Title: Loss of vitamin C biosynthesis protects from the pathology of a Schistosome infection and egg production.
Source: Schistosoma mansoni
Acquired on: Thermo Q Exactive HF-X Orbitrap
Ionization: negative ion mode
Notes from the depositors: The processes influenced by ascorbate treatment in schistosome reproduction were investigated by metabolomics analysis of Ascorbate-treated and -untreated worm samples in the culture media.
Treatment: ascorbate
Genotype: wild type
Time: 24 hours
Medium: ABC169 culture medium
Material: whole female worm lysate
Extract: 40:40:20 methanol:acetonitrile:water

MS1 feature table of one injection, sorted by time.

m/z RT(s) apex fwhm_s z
175.020 464 3.7e5 10 -
156.999 464 3.4e5 40 -
165.027 464 2.0e5 20 -
334.080 464 1.7e5 8 -
156.067 464 1.2e5 8 -
347.072 465 2.2e6 10 1
333.066 465 1.9e6 9 -
114.936 465 3.3e5 27 -
173.082 465 2.9e5 12 -
77.040 465 2.8e5 10 -
335.062 465 2.0e5 6 -
106.981 465 1.8e5 11 -
126.003 465 1.7e5 7 -
232.979 465 1.6e5 60 -
155.037 465 1.4e5 34 -
243.027 465 1.2e5 7 -
830.142 465 1.1e5 9 -
167.032 467 1.7e6 10 1
172.958 467 1.3e6 25 -
79.957 467 1.0e6 7 -
341.051 467 1.0e6 11 1
121.031 467 6.4e5 6 -
149.003 467 5.4e5 9 -
500.102 467 4.3e5 8 -
114.079 467 1.2e5 39 -
173.957 467 1.2e5 16 -
513.092 468 1.0e6 9 1
321.130 468 3.4e5 23 -
150.034 468 3.1e5 12 -
188.011 468 2.9e5 9 -
248.032 468 2.6e5 8 -
680.129 468 2.5e5 9 -
508.145 468 2.4e5 12 -
996.175 468 1.7e5 6 -
95.980 468 1.7e5 39 -
473.162 468 1.7e5 14 -
144.067 468 1.5e5 50 -
329.082 468 1.5e5 23 -
77.848 468 1.1e5 16 -
114.020 469 5.0e5 18 -
829.139 469 4.3e5 11 -
78.959 469 3.9e5 11 -
196.062 469 3.3e5 24 -
225.407 469 2.9e5 19 -
122.025 469 2.7e5 15 -
76.970 469 2.6e5 30 -
217.022 469 2.5e5 17 -
156.005 469 2.4e5 77 -
129.092 469 1.8e5 10 -
213.150 469 1.4e5 36 -
162.020 469 1.2e5 43 -
572.080 470 2.0e6 20 1
87.045 470 6.9e5 250 -
113.036 470 6.5e5 11 -
115.040 470 5.4e5 492 -
320.092 470 2.5e5 11 -
255.045 470 2.5e5 12 -
243.083 470 1.5e5 9 -
473.113 470 1.4e5 9 -
77.826 470 9.5e4 22 -
73.568 470 9.2e4 6 -
123.902 471 1.4e6 34 -
181.040 471 6.7e5 11 -
109.041 471 2.2e5 25 -
95.025 471 2.1e5 22 -
159.066 471 1.9e5 22 -
158.989 471 1.8e5 36 -
408.012 471 1.8e5 14 -
256.094 471 1.6e5 10 -
112.052 471 1.6e5 14 -
170.985 471 1.2e5 10 -
277.033 472 6.2e5 5 -
89.044 472 5.6e5 26 -
285.019 472 4.2e5 22 -
421.158 472 4.2e5 8 -
287.054 472 2.8e5 10 -
562.036 472 2.4e5 9 -
127.897 472 2.3e5 31 -
131.048 472 2.2e5 5 -
300.493 472 1.4e5 39 -
153.030 472 1.2e5 41 -
86.515 472 1.1e5 9 -
203.023 472 1.1e5 16 -
127.040 472 1.0e5 46 -
404.113 472 9.1e4 9 -
231.099 473 1.4e6 10 1
237.091 473 6.4e5 8 -
96.960 473 3.4e5 7 -
271.013 473 3.3e5 6 -
144.992 473 2.6e5 7 -
234.976 473 2.4e5 6 -
171.139 473 1.8e5 24 -
119.011 473 1.7e5 41 -
689.176 473 1.6e5 8 -
255.158 473 1.3e5 41 -
530.151 473 1.2e5 11 -
177.032 473 1.1e5 28 -
323.038 473 9.3e4 9 -
181.090 474 9.5e5 18 -
142.998 474 2.7e5 13 -
181.054 474 2.2e5 9 -
525.126 474 2.2e5 20 -
116.934 474 1.3e5 18 -
243.099 474 1.2e5 17 -
74.037 474 9.9e4 7 -
175.038 474 9.6e4 9 -
101.061 476 1.8e6 6 -
488.162 476 8.5e5 8 1
125.900 476 5.2e5 33 -
308.080 476 3.5e5 9 -
241.012 476 2.1e5 18 -
216.052 476 1.7e5 9 -
309.109 476 1.5e5 10 -
75.028 476 1.3e5 10 -
158.082 476 1.3e5 11 -
342.106 476 1.3e5 9 -
691.212 476 1.3e5 11 -
397.103 476 1.2e5 22 -
377.077 476 1.2e5 13 -
74.013 476 1.1e5 7 -
195.051 477 2.4e6 9 1
225.099 477 2.3e5 7 -
446.152 477 2.2e5 9 -
184.002 477 2.0e5 9 -
104.015 477 1.9e5 9 -
362.996 477 1.7e5 25 -
213.990 477 1.6e5 10 -
315.081 477 1.4e5 8 -
187.098 477 1.4e5 9 -
198.954 477 1.2e5 14 -
175.032 477 1.2e5 14 -
329.062 477 1.1e5 9 -
102.028 477 1.1e5 9 -
429.115 477 1.0e5 9 -
556.165 478 9.4e5 8 1
181.049 478 8.3e5 13 -
175.028 478 4.2e5 14 -
448.168 478 2.6e5 10 -
305.045 478 2.4e5 16 -
309.076 478 2.4e5 5 -
561.111 478 2.0e5 10 -
383.084 478 2.0e5 7 -
583.093 478 1.8e5 10 -
181.062 478 1.8e5 19 -
181.030 478 1.6e5 19 -
236.031 478 1.6e5 9 -
318.077 478 1.5e5 6 -
296.052 478 1.4e5 7 -
136.048 478 1.4e5 30 -
273.092 478 1.1e5 8 -
89.010 478 1.1e5 13 -
231.016 478 1.0e5 15 -
126.020 478 9.9e4 17 -
215.046 478 9.4e4 7 -
113.061 478 9.4e4 14 -
396.101 479 4.1e5 11 -
125.899 479 3.8e5 36 -
390.081 479 2.9e5 8 -
373.072 479 2.8e5 23 -
72.009 479 2.7e5 13 -
228.052 479 2.5e5 8 -
140.012 479 2.4e5 6 -
521.132 479 2.3e5 7 -
253.002 479 2.0e5 23 -
391.083 479 1.7e5 19 -
385.975 479 1.6e5 28 -
385.089 479 1.4e5 13 -
210.089 479 1.2e5 7 -
173.045 479 1.2e5 13 -
224.166 479 9.3e4 10 -
391.147 480 5.2e5 10 1
303.070 480 2.0e5 13 -
181.058 480 1.6e5 31 -
174.993 480 1.4e5 52 -
184.062 480 1.4e5 46 -
213.186 480 1.3e5 11 -
371.056 480 1.2e5 17 -
152.996 480 1.2e5 10 -
273.073 480 9.8e4 11 -
249.055 481 1.3e6 10 1
181.051 481 6.2e5 11 -
174.983 481 5.8e5 18 -
181.052 481 3.5e5 9 -
244.041 481 1.5e5 16 -
119.059 481 1.4e5 36 -
137.996 481 1.4e5 42 -
158.061 481 1.3e5 23 -
103.059 481 1.1e5 16 -
126.031 481 9.6e4 22 -
181.001 482 9.5e5 18 -
175.020 482 4.4e5 17 -
255.238 482 3.4e5 20 -
379.092 482 3.1e5 22 -
175.030 482 2.1e5 22 -
356.074 482 1.2e5 9 -
279.233 482 1.1e5 8 -
239.060 482 1.1e5 11 -
370.087 484 8.4e5 10 -
370.080 484 4.5e5 7 -
171.078 484 2.8e5 11 -
362.094 484 2.5e5 13 -
369.083 484 1.4e5 8 -
284.022 484 1.3e5 33 -
357.077 485 2.4e6 11 1
363.097 485 1.8e6 13 -
119.017 485 1.5e6 23 -
359.043 485 1.3e6 10 1
115.004 485 9.6e5 23 -
364.067 485 9.5e5 11 -
277.033 485 7.8e5 5 -
237.091 485 5.7e5 6 -
134.036 485 5.5e5 9 -
351.057 485 5.5e5 11 -
271.013 485 4.1e5 7 -
358.047 485 3.8e5 9 -
346.068 485 3.1e5 8 -
179.038 485 2.7e5 14 -
243.028 485 2.5e5 7 -
664.118 485 2.5e5 10 -
364.060 485 2.4e5 9 -
72.993 485 1.7e5 43 -
529.122 485 1.4e5 8 -
255.310 485 1.2e5 27 -
233.030 485 1.0e5 20 -
180.037 486 2.5e6 24 -
174.017 486 1.3e6 24 -
528.108 486 7.0e5 8 -
522.087 486 4.2e5 8 -
296.087 486 3.4e5 9 -
244.059 486 2.6e5 7 -
256.094 486 2.4e5 9 -
122.985 486 2.0e5 7 -
174.088 486 2.0e5 10 -
118.041 486 1.6e5 14 -
550.089 486 1.4e5 10 -
179.034 486 1.3e5 26 -
127.076 486 1.0e5 11 -
156.993 486 1.0e5 9 -
78.959 487 2.1e6 15 -
347.053 487 1.0e6 10 -
693.119 487 9.6e5 7 1
175.029 487 5.1e5 19 -
259.022 487 4.0e5 24 -
715.101 487 3.0e5 7 -
368.038 487 2.8e5 10 -
88.025 487 2.3e5 23 -
403.556 487 2.1e5 15 -
444.033 487 1.9e5 11 -
293.038 487 1.8e5 7 -
621.167 487 1.7e5 7 -
86.515 487 1.5e5 10 -
121.039 487 1.2e5 49 -
86.516 487 1.1e5 8 -
384.012 487 1.1e5 10 -
77.814 487 9.4e4 10 -
688.173 488 1.3e6 8 1
428.059 488 5.5e5 10 -
531.147 488 3.9e5 26 -
424.033 488 3.4e5 10 -
211.001 488 3.0e5 14 -
182.059 488 2.1e5 9 -
683.225 488 2.1e5 8 -
731.075 488 1.8e5 7 -
517.140 488 1.4e5 19 -
131.083 488 1.4e5 8 -
312.060 488 1.3e5 5 -
112.052 488 1.2e5 14 -
95.014 488 1.1e5 13 -
161.046 489 2.5e6 8 -
653.140 489 5.8e5 8 1
97.029 489 3.1e5 23 -
245.078 489 1.3e5 5 -
281.088 489 1.3e5 27 -
423.112 489 1.2e5 14 -
221.067 490 2.0e6 16 1
307.115 490 5.7e5 15 -
675.122 490 3.0e5 7 -
523.161 490 2.5e5 10 -
240.970 490 2.0e5 25 -
367.990 490 1.9e5 9 -
155.037 490 9.5e4 17 -
110.985 492 2.7e6 13 -
146.078 492 6.1e5 7 -
288.066 492 2.8e5 11 -
254.079 492 2.8e5 9 -
515.091 492 2.3e5 7 -
216.135 492 2.3e5 13 -
243.099 492 2.1e5 13 -
193.035 492 2.0e5 15 -
369.987 492 1.9e5 16 -
301.966 492 1.4e5 14 -
161.049 492 1.1e5 18 -
154.051 492 1.1e5 26 -
160.007 492 9.6e4 10 -
272.089 493 2.0e6 9 1
453.102 493 1.8e6 9 1
257.078 493 1.3e6 10 -
146.013 493 1.0e6 6 -
304.115 493 8.8e5 9 -
134.036 493 4.6e5 9 -
146.050 493 2.6e5 7 -
483.133 493 1.8e5 11 -
210.089 493 1.8e5 7 -
228.099 493 1.7e5 11 -
76.520 493 1.2e5 11 -
404.113 493 9.7e4 9 -
242.967 493 9.7e4 23 -
263.077 493 9.4e4 8 -
377.086 494 2.2e6 13 1
328.059 494 2.0e6 10 1
344.033 494 8.2e5 8 -
126.017 494 4.2e5 134 -
307.075 494 3.9e5 11 -
691.211 494 3.0e5 9 -
497.094 494 2.2e5 6 -
670.175 494 1.9e5 9 -
539.156 494 1.6e5 9 -
423.030 494 1.6e5 11 -
334.126 494 1.4e5 14 -
143.046 494 1.4e5 16 -
581.134 494 1.0e5 9 -
229.083 494 9.9e4 19 -
244.023 494 9.9e4 5 -
168.028 495 1.2e6 9 -
474.147 495 7.6e5 13 1
315.081 495 7.5e5 7 -
510.144 495 3.7e5 7 -
437.097 495 3.5e5 13 -
404.105 495 3.4e5 9 -
200.986 495 3.0e5 15 -
337.063 495 3.0e5 6 -
184.002 495 2.8e5 7 -
331.055 495 2.5e5 6 -
305.980 495 2.4e5 11 -
246.146 495 2.1e5 7 -
353.037 495 2.1e5 6 -
228.049 495 1.9e5 10 -
375.019 495 1.7e5 7 -
513.067 495 1.6e5 6 -
635.142 495 1.5e5 6 -
526.118 495 1.4e5 8 -
280.021 495 1.1e5 5 -
531.078 495 1.1e5 7 -
535.049 495 1.0e5 6 -
253.218 495 9.7e4 22 -
247.094 496 9.7e5 10 1
343.098 496 6.9e5 9 -
337.078 496 4.4e5 8 1
170.997 496 2.5e5 37 -
266.005 496 1.6e5 8 -
523.060 496 1.1e5 6 -
114.079 496 1.0e5 21 -
320.011 496 1.0e5 7 -
198.954 496 9.7e4 19 -
204.005 496 9.2e4 6 -
137.987 497 2.5e5 16 -
301.066 497 2.2e5 10 -
146.025 497 2.0e5 165 -
250.031 497 1.7e5 9 -
295.094 497 1.5e5 10 -
343.092 497 1.4e5 9 -
187.098 497 1.3e5 23 -
213.186 497 1.1e5 18 -
650.215 497 1.1e5 10 -
225.008 497 9.8e4 17 -
132.032 498 3.8e5 13 -
94.030 498 1.2e5 42 -
265.020 498 1.1e5 13 -
125.036 498 9.2e4 7 -
74.025 500 8.3e5 15 -
132.002 500 2.3e5 13 -
88.025 500 2.0e5 11 -
134.866 500 9.9e4 8 -
230.013 501 1.5e6 9 1
237.092 501 3.3e5 11 -
255.309 501 1.3e5 43 -
96.960 501 1.3e5 9 -
169.986 501 1.3e5 7 -
172.830 501 1.3e5 9 -
280.104 501 1.1e5 13 -
181.010 501 1.1e5 17 -
305.996 501 9.3e4 7 -
134.047 502 1.6e6 50 -
168.836 502 1.5e5 8 -
79.957 502 1.4e5 15 -
251.989 502 1.3e5 7 -
287.050 503 4.1e5 6 -
154.012 503 3.5e5 9 -
170.833 503 2.0e5 11 -
247.040 503 1.3e5 8 -
258.921 503 1.3e5 19 -
268.946 503 1.2e5 6 -
247.971 503 1.2e5 8 -
133.027 503 1.1e5 5 -
175.061 503 1.1e5 31 -
272.054 503 1.0e5 13 -
416.027 503 9.4e4 8 -
101.061 504 2.2e6 18 -
428.027 504 1.4e6 9 1
487.100 504 7.0e5 10 1
